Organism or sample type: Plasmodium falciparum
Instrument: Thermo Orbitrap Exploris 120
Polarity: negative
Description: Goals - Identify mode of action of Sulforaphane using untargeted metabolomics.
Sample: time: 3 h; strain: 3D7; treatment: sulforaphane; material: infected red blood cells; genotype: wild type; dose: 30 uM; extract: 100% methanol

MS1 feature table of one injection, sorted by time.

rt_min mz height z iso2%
16.90 117.929 2.2e5 - -
16.90 192.911 1.2e5 - -
16.95 189.040 7.0e5 - -
16.95 114.934 9.9e4 - -
16.98 192.911 4.1e5 - -
16.98 117.929 2.7e5 - -
16.98 196.903 2.4e5 - -
16.98 284.920 2.0e5 - -
16.98 485.160 1.7e5 - -
16.98 273.883 1.6e5 - -
16.98 569.265 1.3e5 - -
16.98 273.891 1.2e5 1 -
16.98 143.916 1.1e5 - -
16.98 118.918 8.1e4 - -
17.02 272.894 1.2e5 - -
17.12 254.884 7.8e4 - -
17.13 170.997 3.1e5 - -
17.18 448.230 1.6e5 1 -
17.24 116.928 6.7e5 - -
17.26 166.054 5.6e5 - -
17.33 121.041 1.2e5 - -
17.36 195.906 7.8e5 - -
17.36 272.883 4.2e5 - -
17.36 192.911 2.0e5 - -
17.36 196.903 1.1e5 - -
17.36 485.160 9.9e4 - -
17.36 284.919 9.1e4 - -
17.41 166.054 5.8e5 - -
17.41 121.041 1.4e5 - -
17.53 195.906 3.6e5 - -
17.53 272.883 2.1e5 - -
17.55 91.022 8.1e5 - -
17.61 116.928 3.9e5 - -
17.67 611.403 1.8e5 - -
17.70 327.181 1.2e5 1 -
17.72 251.096 7.4e5 1 -
17.72 236.105 6.7e5 - -
17.72 310.902 6.2e5 - -
17.72 356.171 5.8e5 1 -
17.72 127.948 5.5e5 - -
17.72 210.932 5.2e5 - -
17.72 292.891 4.7e5 - -
17.72 154.947 4.7e5 - -
17.72 235.954 4.2e5 - -
17.72 286.912 3.8e5 - -
17.72 313.931 3.6e5 - -
17.72 95.976 3.2e5 - -
17.72 173.957 2.9e5 1 -
17.72 545.118 2.7e5 1 -
17.72 370.869 2.7e5 - -
17.72 329.153 2.6e5 1 35
17.72 139.007 2.4e5 - -
17.72 474.843 2.1e5 - -
17.72 174.955 2.0e5 - -
17.72 463.191 2.0e5 - -
17.72 285.134 1.9e5 - -
17.72 184.958 1.8e5 - -
17.72 224.166 1.7e5 - -
17.72 288.909 1.6e5 - -
17.72 304.928 1.6e5 - -
17.72 269.941 1.5e5 - -
17.72 347.918 1.5e5 - -
17.72 200.002 1.4e5 - -
17.72 240.066 1.4e5 - -
17.72 295.183 1.3e5 - -
17.72 199.007 1.3e5 - -
17.72 183.974 1.3e5 - -
17.72 396.865 1.2e5 - -
17.72 461.160 1.2e5 - -
17.72 209.934 1.2e5 - -
17.72 425.061 1.1e5 - -
17.72 168.981 1.1e5 - -
17.72 311.901 1.1e5 - -
17.72 233.924 1.1e5 - -
17.72 414.876 1.1e5 - -
17.72 82.954 9.2e4 - -
17.72 80.917 8.6e4 - -
17.72 154.966 8.5e4 - -
17.72 294.065 8.4e4 - -
17.72 78.919 8.3e4 - -
17.72 181.014 8.2e4 - -
17.72 244.961 8.1e4 - -
17.72 234.921 8.0e4 - -
17.72 366.046 8.0e4 - -
17.72 296.044 7.6e4 - -
17.72 342.134 6.7e4 - -
17.73 272.883 3.2e5 - -
17.73 587.359 1.7e5 1 -
17.73 254.884 8.0e4 - -
17.75 309.170 1.4e5 - -
17.75 242.176 8.9e4 - -
17.76 420.226 8.8e4 - -
17.78 451.150 4.7e5 - -
17.78 252.924 2.9e5 - -
17.78 234.914 2.5e5 - -
17.78 174.947 1.8e5 - -
17.78 312.891 1.4e5 - -
17.78 237.109 8.9e4 - -
17.78 391.153 7.7e4 - -
17.80 371.157 6.3e5 1 -
17.80 357.141 4.4e5 1 -
17.80 191.020 2.0e5 - -
17.80 330.902 1.3e5 - -
17.80 519.344 1.2e5 - -
17.80 357.061 1.2e5 - -
17.80 533.311 1.0e5 2 -
17.80 524.326 8.6e4 - -
17.80 134.865 7.4e4 - -
17.80 103.040 7.3e4 - -
17.80 225.150 7.3e4 - -
17.80 307.142 7.3e4 - -
17.81 221.155 6.4e5 - -
17.81 548.312 5.0e5 - -
17.81 745.513 4.1e5 - -
17.81 111.000 3.2e5 - -
17.81 571.367 2.0e5 1 -
17.81 585.383 1.6e5 - -
17.81 220.147 1.5e5 - -
17.81 238.892 9.7e4 - -
17.81 254.913 6.9e4 - -
17.83 591.343 3.5e5 1 -
17.83 547.317 1.7e5 - -
17.83 132.868 1.3e5 - -
17.83 599.399 9.1e4 - -
17.86 746.516 1.9e5 1 -
17.86 121.041 1.8e5 - -
17.86 207.139 1.7e5 - -
17.86 206.155 1.3e5 - -
17.86 202.984 9.4e4 - -
17.86 373.152 9.3e4 - -
17.86 185.576 9.3e4 - -
17.86 186.073 9.1e4 - -
17.86 823.493 7.1e4 - -
17.86 688.433 6.9e4 - -
17.87 199.090 8.0e5 2 -
17.87 178.067 4.9e5 2 -
17.87 261.137 4.3e5 1 33
17.87 399.188 3.9e5 1 -
17.87 171.139 3.1e5 - -
17.87 703.432 3.0e5 1 -
17.87 623.333 2.9e5 - -
17.87 811.533 2.5e5 - -
17.87 90.010 1.9e5 - -
17.87 276.932 1.6e5 - -
17.87 627.283 1.6e5 1 -
17.87 294.135 1.3e5 - -
17.87 714.477 1.3e5 - -
17.87 328.155 1.1e5 - -
17.87 569.265 1.1e5 1 -
17.87 589.327 1.1e5 - -
17.87 529.127 1.1e5 - -
17.87 565.273 9.0e4 - -
17.87 661.422 7.7e4 - -
17.89 549.306 6.6e5 1 -
17.89 786.530 4.8e5 - -
17.89 96.970 4.5e5 - -
17.89 531.335 1.3e5 2 -
17.89 563.312 1.1e5 - -
17.89 198.954 1.1e5 - -
17.89 835.534 1.1e5 - -
17.89 200.088 1.0e5 - -
17.89 439.140 9.6e4 - -
17.89 124.040 9.3e4 - -
17.89 129.092 8.4e4 - -
17.89 490.874 7.3e4 - -
17.90 465.165 4.3e5 - -
17.90 277.145 2.6e5 - -
17.90 863.565 2.3e5 1 -
17.90 176.936 1.7e5 - -
17.90 861.550 1.6e5 - -
17.90 308.057 1.2e5 - -
17.90 168.050 1.1e5 - -
17.90 279.190 8.7e4 - -
17.90 199.134 8.7e4 - -
17.90 225.167 8.2e4 - -
17.92 495.323 3.8e5 1 -
17.92 336.898 2.3e5 - -
17.92 276.197 1.6e5 - -
17.92 535.290 1.3e5 - -
17.92 838.560 1.1e5 - -
17.92 244.985 1.0e5 - -
17.92 889.588 8.3e4 - -
17.92 612.406 7.4e4 - -
17.92 111.020 7.1e4 - -
17.92 837.548 6.9e4 - -
17.92 241.192 6.7e4 - -
17.93 479.180 2.2e5 - -
17.93 185.155 1.8e5 - -
17.93 193.080 1.2e5 - -
17.93 355.187 9.8e4 - -
17.93 647.242 8.9e4 - -
17.93 335.902 8.7e4 - -
17.93 375.161 8.3e4 - -
17.95 533.253 3.6e5 1 -
17.95 288.156 3.5e5 - -
17.95 531.255 3.2e5 1 -
17.95 267.109 2.3e5 - -
17.95 812.543 1.3e5 - -
17.95 333.207 9.0e4 - -
17.95 278.140 6.9e4 - -
17.96 95.980 3.9e5 - -
17.96 580.284 3.7e5 1 -
17.96 96.977 2.9e5 - -
17.96 391.296 1.5e5 - -
17.96 341.281 1.4e5 - -
17.96 790.551 1.2e5 - -
17.96 230.986 1.1e5 - -
17.96 258.921 9.7e4 - -
17.96 119.035 7.1e4 - -
17.96 666.339 6.9e4 - -
17.98 597.301 3.2e5 - -
17.98 292.192 2.4e5 - -
17.98 361.260 2.1e5 - -
17.98 159.085 1.5e5 - -
17.98 655.321 1.3e5 - -
17.98 466.168 1.2e5 - -
17.98 746.402 9.2e4 - -
17.98 750.494 7.4e4 - -
17.98 94.979 7.4e4 - -
17.98 777.521 7.2e4 - -
17.98 305.211 6.7e4 - -
17.99 849.563 1.1e5 - -
17.99 169.850 1.1e5 - -
17.99 96.985 9.3e4 - -
17.99 579.289 8.9e4 - -
17.99 171.066 8.7e4 - -
17.99 444.199 8.3e4 - -
17.99 294.065 7.1e4 - -
18.01 761.511 3.9e5 - -
18.01 663.426 1.0e5 - -
18.01 241.181 9.7e4 - -
18.01 853.452 9.1e4 - -
18.01 225.124 9.1e4 - -
18.02 743.578 1.4e5 - -
18.02 699.478 1.3e5 - -
18.02 231.158 1.0e5 - -
18.04 462.246 4.1e5 1 -
18.04 168.030 2.2e5 - -
18.04 255.241 2.2e5 - -
18.04 718.530 1.6e5 - -
18.04 137.024 1.4e5 - -
18.04 838.560 1.3e5 - -
18.04 198.059 1.3e5 - -
18.04 579.242 1.2e5 - -
18.04 516.304 1.1e5 - -
18.04 96.009 9.3e4 - -
18.05 749.490 1.1e5 - -
18.07 789.548 4.5e5 - -
18.07 230.155 4.0e5 - -
18.07 570.383 2.9e5 - -
18.07 787.533 2.4e5 - -
18.07 307.222 2.2e5 - -
18.07 729.555 1.7e5 - -
18.07 246.150 1.5e5 - -
18.07 715.510 1.2e5 - -
18.07 238.128 1.1e5 - -
18.07 267.233 1.0e5 - -
18.08 189.132 7.4e5 - -
18.08 772.571 6.1e5 1 -
18.08 775.474 5.9e5 - -
18.08 279.190 4.1e5 - -
18.08 229.208 3.0e5 - -
18.08 421.227 2.5e5 - -
18.08 248.080 2.2e5 - -
18.08 373.275 2.2e5 - -
18.08 659.395 1.9e5 - -
18.08 277.198 1.9e5 - -
18.08 388.286 1.8e5 - -
18.08 773.547 1.5e5 - -
18.08 116.072 1.1e5 - -
18.10 266.151 3.5e5 - -
18.10 451.306 3.5e5 - -
18.10 390.273 3.5e5 - -
18.10 632.173 2.3e5 1 -
18.10 291.164 2.0e5 - -
18.10 805.537 1.9e5 - -
18.10 325.184 1.9e5 - -
18.10 584.399 1.6e5 - -
18.10 403.249 1.5e5 - -
18.10 382.206 1.5e5 - -
18.10 209.155 1.3e5 - -
18.10 499.204 1.3e5 - -
18.10 299.202 1.3e5 - -
18.10 289.185 1.3e5 - -
18.12 400.253 7.1e5 - -
18.12 263.129 6.2e5 1 -
18.12 138.020 4.5e5 - -
18.12 367.224 4.2e5 - -
18.12 291.189 3.2e5 - -
18.12 196.984 2.8e5 - -
18.12 91.040 2.0e5 - -
18.12 482.329 1.8e5 - -
18.12 763.505 1.8e5 - -
18.12 215.837 1.4e5 - -
18.12 681.510 1.3e5 - -
18.12 270.208 1.2e5 - -
18.12 701.512 1.0e5 - -
18.13 250.145 7.1e5 - -
18.13 271.228 7.0e5 - -
18.13 311.169 5.6e5 - -
18.13 213.186 5.1e5 - -
18.13 971.711 5.0e5 1 -
18.13 496.307 4.4e5 - -
18.13 965.666 4.0e5 1 -
18.13 299.259 3.4e5 - -
18.13 253.217 3.1e5 - -
18.13 397.226 2.6e5 - -
18.13 750.545 2.4e5 - -
18.13 233.155 2.2e5 - -
18.13 695.508 2.0e5 - -
18.13 705.473 1.9e5 - -
18.13 243.197 1.8e5 - -
18.13 367.216 1.7e5 - -
18.13 467.324 1.6e5 - -
18.13 313.238 1.6e5 - -
18.13 297.047 1.6e5 - -
18.13 692.461 1.6e5 - -
18.13 263.169 1.5e5 - -
18.13 93.034 1.3e5 - -
18.13 270.252 1.3e5 - -
18.13 864.569 1.2e5 - -
18.15 732.521 7.9e5 1 -
18.15 241.217 7.1e5 - -
18.15 269.212 6.1e5 - -
18.15 297.244 6.0e5 1 -
18.15 738.513 5.7e5 - -
18.15 200.174 4.9e5 - -
18.15 79.957 4.7e5 - -
18.15 339.185 4.2e5 - -
18.15 903.666 4.1e5 - -
18.15 278.184 3.9e5 - -
18.15 583.407 3.6e5 - -
18.15 482.830 2.9e5 - -
18.15 236.129 2.5e5 - -
18.15 451.830 2.4e5 - -
18.15 762.513 2.3e5 - -
18.15 321.211 2.1e5 - -
18.15 836.544 2.0e5 - -
18.15 225.154 2.0e5 - -
18.15 481.332 1.9e5 - -
18.15 253.144 1.8e5 - -
18.15 106.189 1.5e5 - -
18.15 310.178 1.3e5 - -
18.15 285.182 1.2e5 - -
18.16 746.544 5.0e5 1 -
18.16 125.899 4.1e5 - -
18.16 555.376 2.8e5 - -
18.16 297.153 2.5e5 - -
18.16 488.272 2.1e5 - -
18.16 889.589 1.5e5 - -
18.16 502.288 1.3e5 - -
18.16 82.839 9.1e4 - -
18.18 677.443 8.0e5 1 -
18.18 810.529 6.2e5 - -
18.18 135.945 5.3e5 - -
18.18 569.391 3.9e5 1 -
18.18 227.209 3.5e5 - -
18.18 776.477 2.7e5 - -
18.18 307.195 2.6e5 - -
18.18 227.168 2.6e5 - -
18.18 420.227 2.0e5 - -
18.18 81.282 1.7e5 - -
18.18 272.231 1.5e5 - -
18.18 301.217 1.2e5 - -
18.18 207.150 1.1e5 - -
18.19 309.174 6.3e5 - -
18.19 746.537 5.3e5 - -
18.19 257.240 4.3e5 - -
18.19 729.564 3.3e5 - -
18.19 958.695 2.4e5 - -
18.19 494.335 2.3e5 - -
18.19 255.242 2.2e5 - -
18.19 257.035 2.1e5 - -
18.19 844.559 2.0e5 1 -
18.19 720.504 1.7e5 - -
18.19 295.228 1.7e5 - -
18.19 834.529 1.7e5 - -
18.19 571.368 1.2e5 - -
18.19 107.746 1.0e5 - -
18.19 268.167 9.1e4 - -
18.21 512.345 7.0e5 - -
18.21 75.390 6.3e5 - -
18.21 82.727 6.1e5 - -
18.21 269.249 5.0e5 - -
18.21 742.507 4.9e5 - -
18.21 691.458 4.8e5 - -
18.21 618.391 3.3e5 1 -
18.21 329.288 2.6e5 - -
18.21 286.177 2.2e5 - -
18.21 714.508 2.2e5 1 -
18.21 280.236 1.7e5 - -
18.21 751.548 1.6e5 - -
18.21 812.543 1.6e5 - -
18.21 307.143 1.5e5 - -
18.21 997.736 1.1e5 - -
18.22 84.173 5.7e5 - -
18.22 680.506 5.3e5 - -
18.22 381.203 5.1e5 - -
18.22 82.279 4.4e5 - -
18.22 625.419 2.2e5 - -
